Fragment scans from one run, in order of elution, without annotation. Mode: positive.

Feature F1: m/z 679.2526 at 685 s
strong (>30%): 365.137 337.106
medium (5-30%): 366.142 338.109 677.406 380.245 438.287 467.314 367.151
weak (<5%): 505.329 496.332 438.791 525.349 409.273 270.870 175.133 621.406 288.886 400.266 583.386

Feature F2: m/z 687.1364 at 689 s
strong (>30%): 687.137
weak (<5%): 409.270 438.289 563.377 380.248 351.222 679.459 496.317 337.113 438.791 467.311 371.244 447.293 389.255 621.422 583.893 409.772 525.840 467.819 622.410 505.332 554.878 583.400 496.825 302.209

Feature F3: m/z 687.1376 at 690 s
strong (>30%): 687.135
weak (<5%): 337.103 496.332 679.467 563.382 409.271 438.296 447.297 389.253 525.352 467.308 564.385 621.424 467.811 506.342 496.830 554.371 186.123 622.422 351.721 215.141 409.767 505.335 526.348 525.860 322.204 371.239

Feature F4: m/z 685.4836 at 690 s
strong (>30%): 438.293 438.795 409.272 563.375 467.303 447.294 380.242 505.341 337.104 351.225 679.461 496.326 389.253
medium (5-30%): 525.355 175.134 554.375 244.167

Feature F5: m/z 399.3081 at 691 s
strong (>30%): 399.308
medium (5-30%): 115.964 116.972 133.976 397.293 117.958 118.969
weak (<5%): 149.989

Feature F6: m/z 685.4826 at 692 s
strong (>30%): 505.333 409.269 186.125 438.288 447.286 621.423 371.246 380.250 679.457 389.248 525.353 365.139 380.748 174.071 351.734 680.471 438.797

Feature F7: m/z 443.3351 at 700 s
strong (>30%): 443.337
medium (5-30%): 441.313
weak (<5%): 399.230 259.032 197.083

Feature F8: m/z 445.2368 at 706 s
strong (>30%): 443.336 445.234
medium (5-30%): 389.174
weak (<5%): 315.097 259.040 371.158

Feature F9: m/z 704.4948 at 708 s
strong (>30%): 365.136
medium (5-30%): 366.142 409.270 447.300 438.781 679.462 467.311 496.335 438.290 621.409 525.857 331.199 409.769 157.105 337.104 380.247
weak (<5%): 351.226 564.382 496.826 554.383 563.374 389.257

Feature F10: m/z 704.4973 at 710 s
strong (>30%): 365.137
medium (5-30%): 409.261 467.306 438.290 366.141 554.372 679.468 380.247 389.248 496.326 467.807 447.294 563.385 365.089 367.142 409.770 505.327 621.412

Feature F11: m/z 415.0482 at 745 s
strong (>30%): 149.061 105.034
medium (5-30%): 283.027 239.000 150.986 212.985 195.012 150.063 265.016
weak (<5%): 168.992 220.993 281.027 194.973 240.003 284.029 230.991 257.013 415.049 177.003 213.990 106.039

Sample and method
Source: Homo sapiens
Instrument: maXis
Preparation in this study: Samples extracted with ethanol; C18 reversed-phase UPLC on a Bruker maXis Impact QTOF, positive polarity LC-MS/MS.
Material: skin swab
Method: C18 RP-UPLC maXis Impact positive mode
Clinical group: healthy late preterm infant
Accession: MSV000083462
